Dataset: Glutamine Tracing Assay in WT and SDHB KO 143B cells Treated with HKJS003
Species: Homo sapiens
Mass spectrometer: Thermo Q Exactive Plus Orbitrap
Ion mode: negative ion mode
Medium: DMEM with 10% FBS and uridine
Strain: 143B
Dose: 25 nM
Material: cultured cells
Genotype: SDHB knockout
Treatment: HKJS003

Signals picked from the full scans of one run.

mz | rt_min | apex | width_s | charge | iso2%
93.033 | 0.06 | 4.9e5 | 6 | - | -
85.998 | 0.11 | 4.2e6 | 12 | - | -
89.023 | 0.18 | 4.3e5 | 9 | - | -
85.998 | 0.25 | 4.6e6 | 6 | 1 | -
105.988 | 0.25 | 3.5e6 | 15 | - | -
89.023 | 0.28 | 4.5e5 | 6 | - | -
85.998 | 0.35 | 4.7e6 | 9 | - | -
105.988 | 0.38 | 3.6e6 | 50 | - | -
132.056 | 0.38 | 7.9e5 | 22 | - | -
91.029 | 0.38 | 4.8e5 | 26 | - | -
93.033 | 0.40 | 4.8e5 | 12 | - | -
75.007 | 0.43 | 4.2e5 | 6 | - | -
115.075 | 0.43 | 3.6e5 | 16 | 1 | -
85.998 | 0.45 | 4.8e6 | 7 | - | -
80.964 | 0.45 | 6.6e5 | 263 | - | -
76.969 | 0.45 | 3.6e5 | 10 | - | -
75.007 | 0.52 | 4.2e5 | 6 | - | -
166.053 | 0.55 | 7.8e5 | 10 | - | -
116.927 | 0.60 | 1.1e6 | 80 | - | -
75.007 | 0.62 | 4.3e5 | 6 | - | -
76.969 | 0.62 | 3.8e5 | 35 | - | -
89.023 | 0.72 | 4.9e5 | 12 | - | -
132.056 | 0.74 | 8.4e5 | 42 | - | -
75.007 | 0.74 | 4.5e5 | 6 | - | -
115.075 | 0.74 | 3.7e5 | 44 | - | -
166.053 | 0.77 | 8.0e5 | 10 | - | -
85.998 | 0.79 | 4.0e6 | 9 | - | -
106.040 | 0.82 | 4.8e6 | 10 | - | -
91.029 | 0.82 | 5.1e5 | 44 | - | -
92.024 | 0.82 | 3.9e5 | 20 | - | -
146.965 | 0.86 | 6.1e5 | 44 | - | -
85.998 | 0.96 | 3.3e6 | 13 | - | -
89.023 | 0.96 | 4.1e5 | 6 | - | -
166.054 | 0.99 | 8.1e5 | 15 | - | -
157.123 | 1.06 | 1.7e6 | 16 | - | -
75.007 | 1.06 | 4.3e5 | 12 | - | -
129.091 | 1.06 | 3.8e5 | 40 | - | -
89.023 | 1.18 | 5.3e5 | 10 | - | -
106.040 | 1.21 | 4.0e6 | 22 | - | -
85.998 | 1.21 | 2.6e6 | 6 | - | -
157.122 | 1.21 | 1.8e6 | 10 | - | -
92.024 | 1.21 | 3.7e5 | 13 | - | -
76.969 | 1.21 | 3.6e5 | 23 | - | -
85.998 | 1.28 | 2.3e6 | 40 | - | -
75.007 | 1.28 | 4.5e5 | 12 | - | -
93.033 | 1.30 | 5.4e5 | 7 | - | -
131.035 | 1.30 | 4.4e5 | 12 | - | -
89.023 | 1.30 | 4.4e5 | 9 | - | -
129.091 | 1.30 | 3.7e5 | 10 | - | -
146.965 | 1.42 | 6.7e5 | 51 | - | -
91.029 | 1.42 | 4.7e5 | 7 | - | -
75.007 | 1.42 | 4.6e5 | 12 | - | -
89.023 | 1.42 | 4.6e5 | 6 | - | -
107.035 | 1.45 | 1.6e6 | 7 | - | -
145.051 | 1.45 | 7.0e5 | 13 | 1 | 3
131.035 | 1.45 | 3.6e5 | 13 | - | -
106.040 | 1.52 | 4.1e6 | 9 | - | -
166.053 | 1.57 | 8.1e5 | 22 | - | -
89.023 | 1.62 | 4.1e5 | 6 | - | -
75.007 | 1.72 | 4.1e5 | 7 | - | -
107.035 | 1.74 | 1.5e6 | 18 | - | -
131.035 | 1.74 | 3.9e5 | 13 | - | -
116.927 | 1.82 | 8.9e5 | 12 | - | -
773.535 | 1.89 | 7.1e5 | 10 | 1 | 28
747.520 | 1.89 | 6.2e5 | 10 | - | -
819.520 | 1.89 | 6.1e5 | 9 | 1 | -
473.283 | 1.94 | 1.6e6 | 8 | 1 | 5
421.227 | 1.94 | 1.5e6 | 9 | 1 | 3
885.551 | 1.94 | 7.9e5 | 7 | 1 | -
883.536 | 1.94 | 4.8e5 | 9 | 1 | -
309.175 | 1.94 | 4.6e5 | 7 | - | -
748.527 | 1.94 | 4.0e5 | 12 | 1 | -
265.148 | 1.94 | 2.2e6 | 8 | 1 | 4
89.023 | 1.96 | 4.8e5 | 54 | - | -
722.515 | 1.96 | 4.0e5 | 12 | 1 | 18
281.249 | 1.99 | 6.2e6 | 10 | 1 | 3
269.249 | 1.99 | 1.5e6 | 10 | 1 | 2
279.233 | 1.99 | 1.3e6 | 9 | 1 | 4
267.233 | 2.01 | 1.5e6 | 9 | 1 | -
844.572 | 2.01 | 4.2e5 | 17 | 1 | -
253.217 | 2.03 | 8.3e6 | 9 | 1 | 1
241.217 | 2.03 | 3.4e6 | 9 | 1 | -
248.080 | 2.03 | 1.8e6 | 10 | 2 | -
239.202 | 2.03 | 1.2e6 | 10 | 1 | -
227.201 | 2.06 | 5.2e6 | 9 | 1 | 1
846.588 | 2.06 | 1.4e6 | 24 | 1 | 23
818.557 | 2.06 | 1.2e6 | 16 | 1 | -
225.186 | 2.06 | 1.9e6 | 9 | 1 | -
374.245 | 2.06 | 1.0e6 | 9 | 1 | 4
236.096 | 2.06 | 5.7e5 | 10 | 1 | 5
315.291 | 2.06 | 3.8e5 | 11 | 1 | 5
199.170 | 2.08 | 2.0e6 | 10 | 1 | -
820.573 | 2.08 | 1.7e6 | 29 | 1 | 24
792.541 | 2.08 | 1.4e6 | 19 | 1 | 28
213.186 | 2.08 | 1.4e6 | 12 | 1 | -
778.561 | 2.08 | 4.1e5 | 20 | 1 | -
352.076 | 2.08 | 3.7e5 | 9 | 1 | -
269.140 | 2.10 | 3.6e5 | 7 | 1 | -
673.482 | 2.10 | 3.6e5 | 25 | 1 | -
157.123 | 2.13 | 2.5e6 | 16 | - | -
429.080 | 2.13 | 3.8e5 | 10 | 1 | 4
806.593 | 2.15 | 4.6e5 | 35 | - | -
763.562 | 2.18 | 6.0e5 | 23 | 1 | -
599.321 | 2.18 | 3.6e5 | 10 | 1 | 12
131.035 | 2.20 | 6.7e5 | 6 | - | -
136.051 | 2.20 | 4.2e5 | 7 | - | -
75.007 | 2.20 | 4.1e5 | 111 | - | -
157.123 | 2.23 | 4.5e6 | 7 | 1 | -
584.358 | 2.23 | 5.1e5 | 10 | 1 | 11
192.048 | 2.25 | 2.5e7 | 7 | 1 | 5
333.092 | 2.25 | 1.6e7 | 7 | 1 | 4
289.102 | 2.25 | 5.0e6 | 7 | 1 | 4
582.342 | 2.27 | 7.9e5 | 9 | 1 | -
396.087 | 2.27 | 3.6e5 | 7 | 1 | -
556.326 | 2.30 | 1.1e6 | 10 | 1 | 12
542.347 | 2.35 | 4.6e5 | 10 | 1 | 12
115.075 | 2.37 | 4.5e5 | 45 | - | -
129.091 | 2.39 | 7.0e5 | 14 | 1 | -
285.126 | 2.49 | 7.7e5 | 4 | 1 | 1
129.055 | 2.51 | 2.3e7 | 7 | 1 | -
101.060 | 2.51 | 4.2e5 | 64 | - | -
236.093 | 2.52 | 1.1e6 | 4 | 1 | -
526.166 | 2.52 | 6.0e5 | 4 | 1 | -
202.108 | 2.54 | 1.3e6 | 6 | 1 | -
166.053 | 2.56 | 8.5e5 | 10 | - | -
136.051 | 2.56 | 3.7e5 | 6 | - | -
106.040 | 2.59 | 5.9e6 | 29 | - | -
157.122 | 2.66 | 1.7e6 | 6 | - | -
166.054 | 2.66 | 8.8e5 | 13 | - | -
192.066 | 2.71 | 4.4e5 | 29 | - | -
132.056 | 2.81 | 1.5e6 | 34 | - | -
131.035 | 2.81 | 7.8e5 | 20 | - | -
136.051 | 2.81 | 4.0e5 | 19 | - | -
166.053 | 2.88 | 8.9e5 | 7 | - | -
157.123 | 2.93 | 1.7e6 | 26 | - | -
115.039 | 2.93 | 1.5e6 | 18 | - | -
134.046 | 3.05 | 4.8e5 | 29 | - | -
132.056 | 3.12 | 9.8e5 | 9 | - | -
190.054 | 3.17 | 1.1e6 | 29 | - | -
121.028 | 3.22 | 5.2e5 | 45 | 1 | -
135.011 | 3.22 | 3.9e5 | 13 | 1 | -
166.053 | 3.25 | 8.7e5 | 9 | - | -
353.049 | 3.30 | 2.2e6 | 14 | 1 | 4
166.053 | 3.39 | 9.7e5 | 4 | - | -
82.029 | 3.39 | 5.9e5 | 76 | - | -
92.024 | 3.39 | 4.8e5 | 18 | - | -
82.040 | 3.39 | 3.9e5 | 146 | - | -
89.023 | 3.42 | 4.7e5 | 51 | - | -
166.053 | 3.51 | 9.6e5 | 13 | - | -
454.112 | 3.54 | 6.1e5 | 40 | - | -
183.066 | 3.61 | 9.0e5 | 13 | 1 | -
89.023 | 3.61 | 4.6e5 | 6 | - | -
107.035 | 3.78 | 1.0e6 | 6 | - | -
168.066 | 3.85 | 1.3e6 | 16 | 1 | -
75.007 | 3.85 | 4.0e5 | 83 | - | -
132.056 | 3.93 | 1.6e6 | 25 | - | -
120.056 | 3.93 | 7.7e5 | 52 | - | -
136.051 | 3.93 | 4.6e5 | 15 | - | -
89.023 | 3.95 | 5.3e5 | 20 | - | -
111.019 | 4.10 | 5.4e6 | 13 | 1 | -
136.051 | 4.15 | 4.5e5 | 12 | - | -
166.053 | 4.22 | 1.1e6 | 35 | - | -
87.007 | 4.29 | 1.3e6 | 13 | - | -
157.123 | 4.32 | 1.8e6 | 71 | - | -
136.051 | 4.32 | 3.7e5 | 14 | - | -
220.101 | 4.34 | 1.0e6 | 17 | 1 | 4
115.075 | 4.41 | 4.2e5 | 57 | - | -
132.056 | 4.46 | 1.4e6 | 26 | - | -
281.099 | 4.51 | 1.1e6 | 26 | 1 | 1
322.077 | 4.51 | 3.8e5 | 23 | - | -
116.927 | 4.51 | 3.7e5 | 9 | - | -
218.103 | 4.53 | 3.4e7 | 22 | 1 | 1
146.081 | 4.53 | 4.5e5 | 23 | - | -
437.214 | 4.56 | 1.5e6 | 17 | 1 | 6
240.085 | 4.56 | 6.2e5 | 23 | 1 | -
136.051 | 4.56 | 4.9e5 | 7 | - | -
93.033 | 4.58 | 5.0e5 | 44 | - | -
307.113 | 4.58 | 4.7e5 | 26 | - | -
88.039 | 4.63 | 5.4e5 | 27 | - | -
106.040 | 4.65 | 8.3e6 | 10 | - | -
131.035 | 4.65 | 9.1e5 | 7 | 1 | -
130.040 | 4.65 | 6.5e5 | 38 | - | -
148.051 | 4.65 | 6.5e5 | 38 | - | -
105.045 | 4.65 | 5.3e5 | 44 | - | -
130.050 | 4.75 | 4.2e5 | 20 | - | -
181.050 | 4.77 | 1.4e6 | 16 | 1 | -
112.050 | 4.80 | 7.2e5 | 20 | - | -
136.051 | 4.80 | 4.7e5 | 9 | - | -
462.174 | 4.80 | 3.8e5 | 10 | 1 | 3
115.075 | 4.87 | 4.2e5 | 48 | - | -
164.071 | 4.89 | 2.4e7 | 14 | 1 | -
106.040 | 4.89 | 1.1e7 | 16 | 1 | -
83.024 | 4.89 | 2.5e6 | 16 | - | -
132.056 | 4.89 | 2.4e6 | 16 | - | -
145.051 | 4.89 | 2.3e6 | 9 | 1 | -
91.029 | 4.89 | 1.4e6 | 14 | - | -
131.035 | 4.89 | 1.3e6 | 9 | - | -
190.072 | 4.89 | 1.2e6 | 16 | 1 | -
82.029 | 4.89 | 8.9e5 | 16 | - | -
147.044 | 4.89 | 8.8e5 | 13 | - | -
130.040 | 4.89 | 8.3e5 | 14 | - | -
105.045 | 4.89 | 8.2e5 | 9 | - | -
123.055 | 4.89 | 6.5e5 | 17 | - | -
99.019 | 4.89 | 4.9e5 | 14 | - | -
175.062 | 4.89 | 4.6e5 | 14 | - | -
172.062 | 4.89 | 4.5e5 | 9 | - | -
555.239 | 4.89 | 3.7e5 | 15 | 1 | -
93.008 | 4.89 | 3.7e5 | 10 | - | -
243.062 | 4.92 | 5.2e6 | 14 | 1 | 1
306.058 | 4.92 | 3.3e6 | 15 | 1 | -
111.019 | 4.92 | 2.7e6 | 17 | 1 | -
408.142 | 4.92 | 1.8e6 | 11 | 1 | 4
279.039 | 4.92 | 6.9e5 | 13 | 1 | 34
166.053 | 4.94 | 9.5e5 | 37 | - | -
116.927 | 4.94 | 4.4e5 | 49 | - | -
89.023 | 4.99 | 2.3e6 | 6 | - | -
157.123 | 4.99 | 1.8e6 | 32 | - | -
89.023 | 5.06 | 1.5e7 | 6 | - | -
160.061 | 5.11 | 3.8e5 | 19 | - | -
89.023 | 5.13 | 9.3e7 | 9 | - | -
89.020 | 5.18 | 7.2e5 | 10 | - | -
91.039 | 5.18 | 4.1e5 | 16 | - | -
132.056 | 5.21 | 1.2e6 | 9 | - | -
89.019 | 5.21 | 5.6e5 | 14 | - | -
187.041 | 5.23 | 5.0e6 | 13 | 1 | -
186.045 | 5.23 | 1.3e6 | 13 | 1 | 25
89.023 | 5.25 | 1.1e8 | 9 | 1 | 1
157.122 | 5.25 | 1.7e6 | 9 | - | -
76.969 | 5.25 | 6.5e5 | 126 | - | -
80.964 | 5.28 | 6.8e5 | 46 | - | -
89.020 | 5.30 | 8.4e5 | 4 | - | -
87.008 | 5.30 | 5.5e5 | 23 | - | -
106.040 | 5.33 | 1.0e7 | 7 | - | -
107.035 | 5.33 | 4.3e6 | 9 | - | -
131.035 | 5.33 | 1.1e6 | 9 | 1 | -
91.029 | 5.33 | 1.1e6 | 14 | - | -
121.051 | 5.33 | 7.7e5 | 10 | - | -
134.035 | 5.33 | 7.5e5 | 11 | - | -
122.035 | 5.33 | 6.7e5 | 9 | - | -
136.051 | 5.33 | 6.0e5 | 6 | - | -
83.024 | 5.35 | 2.6e6 | 9 | 1 | -
82.029 | 5.35 | 9.6e5 | 6 | - | -
92.024 | 5.35 | 8.6e5 | 9 | - | -
82.040 | 5.35 | 5.4e5 | 13 | - | -
108.019 | 5.35 | 4.7e5 | 7 | - | -
110.035 | 5.35 | 4.7e5 | 9 | - | -
89.026 | 5.37 | 6.0e5 | 9 | - | -
75.007 | 5.37 | 4.1e5 | 26 | - | -
146.965 | 5.40 | 1.4e6 | 16 | - | -
129.091 | 5.40 | 4.7e5 | 127 | - | -
89.023 | 5.42 | 5.6e7 | 6 | - | -
130.086 | 5.42 | 3.0e7 | 34 | 1 | -
115.039 | 5.49 | 4.7e5 | 33 | - | -
80.964 | 5.54 | 6.2e5 | 20 | - | -
106.040 | 5.57 | 5.0e6 | 12 | - | -
76.969 | 5.57 | 6.4e5 | 7 | - | -
133.045 | 5.57 | 5.1e5 | 6 | - | -
130.040 | 5.59 | 3.9e5 | 13 | - | -
224.094 | 5.61 | 5.8e6 | 16 | 1 | -
89.023 | 5.64 | 1.1e7 | 13 | - | -
134.048 | 5.66 | 1.7e7 | 17 | - | -
128.034 | 5.66 | 6.3e6 | 17 | 1 | -
133.045 | 5.69 | 7.1e5 | 13 | - | -
131.083 | 5.73 | 4.8e6 | 36 | 1 | -
131.090 | 5.73 | 1.7e6 | 14 | - | -
133.051 | 5.73 | 1.3e6 | 22 | - | -
130.040 | 5.73 | 4.8e5 | 6 | - | -
106.040 | 5.76 | 6.8e6 | 14 | - | -
208.028 | 5.78 | 8.2e5 | 16 | 1 | -
322.009 | 5.83 | 3.8e5 | 13 | 1 | 13
148.043 | 5.85 | 5.6e6 | 13 | 1 | 5
146.045 | 5.85 | 1.4e6 | 4 | - | -
80.964 | 5.85 | 6.3e5 | 111 | - | -
203.082 | 5.88 | 3.9e6 | 14 | 1 | -
157.122 | 5.88 | 1.8e6 | 10 | - | -
194.083 | 5.88 | 1.3e6 | 14 | - | -
76.969 | 5.88 | 7.0e5 | 19 | - | -
225.064 | 5.90 | 4.1e5 | 14 | - | -
132.056 | 5.92 | 2.3e6 | 27 | 1 | -
130.086 | 6.00 | 6.5e6 | 38 | - | -
146.045 | 6.00 | 5.3e6 | 16 | 1 | -
116.034 | 6.02 | 5.6e5 | 13 | - | -
98.024 | 6.02 | 5.4e5 | 78 | - | -
137.035 | 6.02 | 5.0e5 | 26 | - | -
166.054 | 6.04 | 9.7e5 | 6 | - | -
89.023 | 6.09 | 5.1e6 | 19 | - | -
107.035 | 6.12 | 4.5e6 | 33 | - | -
132.056 | 6.12 | 2.3e6 | 28 | - | -
92.024 | 6.12 | 8.6e5 | 19 | - | -
136.051 | 6.12 | 7.5e5 | 30 | - | -
123.055 | 6.12 | 6.4e5 | 117 | - | -
91.029 | 6.21 | 9.2e5 | 9 | - | -
157.123 | 6.24 | 1.9e6 | 31 | - | -
106.040 | 6.31 | 8.5e6 | 15 | - | -
243.062 | 6.32 | 4.9e5 | 14 | 1 | 2
116.071 | 6.41 | 5.7e6 | 6 | - | -
151.025 | 6.41 | 1.7e6 | 14 | 1 | -
76.969 | 6.41 | 7.5e5 | 78 | - | -
89.023 | 6.43 | 3.7e6 | 6 | - | -
91.029 | 6.43 | 7.8e5 | 9 | - | -
116.071 | 6.55 | 1.8e7 | 14 | 1 | 1
117.068 | 6.55 | 1.5e6 | 10 | 1 | -
172.957 | 6.55 | 1.2e6 | 80 | - | -
94.979 | 6.58 | 4.5e6 | 150 | - | -
91.029 | 6.60 | 1.1e6 | 7 | - | -
154.947 | 6.60 | 3.6e5 | 74 | - | -
90.009 | 6.70 | 5.8e5 | 22 | - | -
136.051 | 6.72 | 7.7e5 | 33 | - | -
106.040 | 6.75 | 1.0e7 | 20 | - | -
109.040 | 6.75 | 2.6e6 | 107 | - | -
91.029 | 6.75 | 1.2e6 | 11 | - | -
92.024 | 6.75 | 9.7e5 | 61 | - | -
82.029 | 6.75 | 8.4e5 | 98 | - | -
82.040 | 6.75 | 5.4e5 | 98 | - | -
108.019 | 6.75 | 4.8e5 | 22 | - | -
114.055 | 6.82 | 3.1e6 | 14 | 1 | 2
119.072 | 6.82 | 1.3e6 | 14 | - | -
202.048 | 6.82 | 1.1e6 | 23 | - | -
120.069 | 6.82 | 1.1e6 | 14 | - | -
106.040 | 6.84 | 9.3e6 | 6 | - | -
107.035 | 6.84 | 4.9e6 | 29 | 1 | -
132.056 | 6.84 | 2.4e6 | 29 | - | -
145.051 | 6.84 | 2.1e6 | 32 | - | -
354.032 | 6.84 | 1.4e6 | 13 | 1 | -
131.035 | 6.84 | 1.3e6 | 22 | 1 | -
118.040 | 6.84 | 9.7e5 | 22 | - | -
130.040 | 6.84 | 8.8e5 | 32 | - | -
171.067 | 6.84 | 8.6e5 | 32 | - | -
121.051 | 6.84 | 8.6e5 | 32 | - | -
120.056 | 6.84 | 8.3e5 | 74 | - | -
105.045 | 6.84 | 6.8e5 | 75 | - | -
212.023 | 6.84 | 6.6e5 | 14 | - | -
186.078 | 6.84 | 6.3e5 | 32 | - | -
399.097 | 6.84 | 5.0e5 | 13 | 1 | 8
147.067 | 6.84 | 4.9e5 | 32 | - | -
391.155 | 6.84 | 3.9e5 | 14 | 1 | 5
144.056 | 6.84 | 3.8e5 | 72 | - | -
383.123 | 6.85 | 3.5e6 | 13 | 1 | 3
180.066 | 6.87 | 2.1e7 | 14 | 1 | -
198.078 | 6.87 | 3.8e5 | 32 | - | -
586.180 | 6.87 | 3.8e5 | 10 | 1 | 6
265.045 | 6.89 | 9.0e5 | 16 | - | -
405.105 | 6.89 | 4.9e5 | 16 | 1 | -
135.970 | 6.94 | 8.4e5 | 36 | - | -
91.029 | 6.96 | 8.7e5 | 7 | - | -
136.051 | 7.03 | 7.0e5 | 6 | - | -
94.979 | 7.13 | 4.1e6 | 32 | - | -
130.086 | 7.13 | 2.3e6 | 26 | - | -
135.029 | 7.20 | 5.5e6 | 14 | 1 | -
106.040 | 7.23 | 1.1e7 | 10 | - | -
150.066 | 7.23 | 6.7e5 | 33 | - | -
81.045 | 7.23 | 5.3e5 | 65 | - | -
323.079 | 7.25 | 5.4e5 | 9 | 1 | 2
106.040 | 7.30 | 7.8e6 | 9 | - | -
91.029 | 7.30 | 9.0e5 | 20 | - | -
136.051 | 7.30 | 5.5e5 | 6 | - | -
367.105 | 7.32 | 1.0e6 | 12 | 1 | -
167.020 | 7.35 | 3.9e6 | 12 | 1 | -
179.055 | 7.35 | 1.1e6 | 14 | 1 | -
134.894 | 7.35 | 7.6e5 | 32 | - | -
195.810 | 7.35 | 4.6e5 | 16 | - | -
215.032 | 7.37 | 1.6e7 | 12 | 1 | 34
197.807 | 7.37 | 6.1e5 | 16 | 1 | 46
80.916 | 7.37 | 5.8e5 | 17 | - | -
78.918 | 7.37 | 4.5e5 | 17 | - | -
282.034 | 7.38 | 4.0e5 | 10 | - | -
283.030 | 7.40 | 1.7e6 | 9 | 1 | 3
319.007 | 7.40 | 8.3e5 | 9 | 1 | 36
160.841 | 7.40 | 4.9e5 | 29 | - | -
162.838 | 7.40 | 4.9e5 | 27 | - | -
361.008 | 7.40 | 7.1e5 | 7 | 1 | 5
136.051 | 7.42 | 8.7e5 | 9 | - | -
124.051 | 7.42 | 5.7e5 | 114 | - | -
93.008 | 7.42 | 4.8e5 | 30 | - | -
245.043 | 7.44 | 5.4e6 | 10 | 1 | 2
208.934 | 7.44 | 3.6e6 | 14 | - | -
164.839 | 7.44 | 1.5e6 | 20 | - | -
166.835 | 7.44 | 6.3e5 | 22 | - | -
209.934 | 7.44 | 3.8e5 | 10 | - | -
289.070 | 7.49 | 6.9e5 | 12 | 1 | 34
332.916 | 7.49 | 3.7e5 | 19 | 1 | -
157.036 | 7.52 | 2.5e6 | 14 | 1 | -
285.046 | 7.54 | 2.1e6 | 15 | 1 | 4
418.113 | 7.54 | 5.8e5 | 14 | 1 | 32
78.958 | 7.54 | 3.6e5 | 19 | - | -
181.071 | 7.56 | 1.8e6 | 17 | 1 | -
258.921 | 7.56 | 7.2e5 | 17 | - | -
217.048 | 7.59 | 8.0e6 | 17 | 1 | 34
89.023 | 7.59 | 4.1e6 | 66 | - | -
94.924 | 7.59 | 2.4e6 | 20 | - | -
284.049 | 7.59 | 5.2e5 | 16 | - | -
207.068 | 7.59 | 4.3e5 | 16 | - | -
252.942 | 7.59 | 3.8e5 | 15 | - | -
165.040 | 7.61 | 7.7e5 | 14 | 1 | -
246.057 | 7.61 | 5.5e5 | 17 | 1 | 40
96.969 | 7.64 | 6.5e6 | 20 | 1 | 37
92.927 | 7.64 | 3.1e6 | 20 | - | -
130.888 | 7.64 | 2.4e6 | 16 | 1 | 38
128.891 | 7.64 | 2.1e6 | 16 | 1 | -
198.954 | 7.64 | 1.1e6 | 16 | - | -
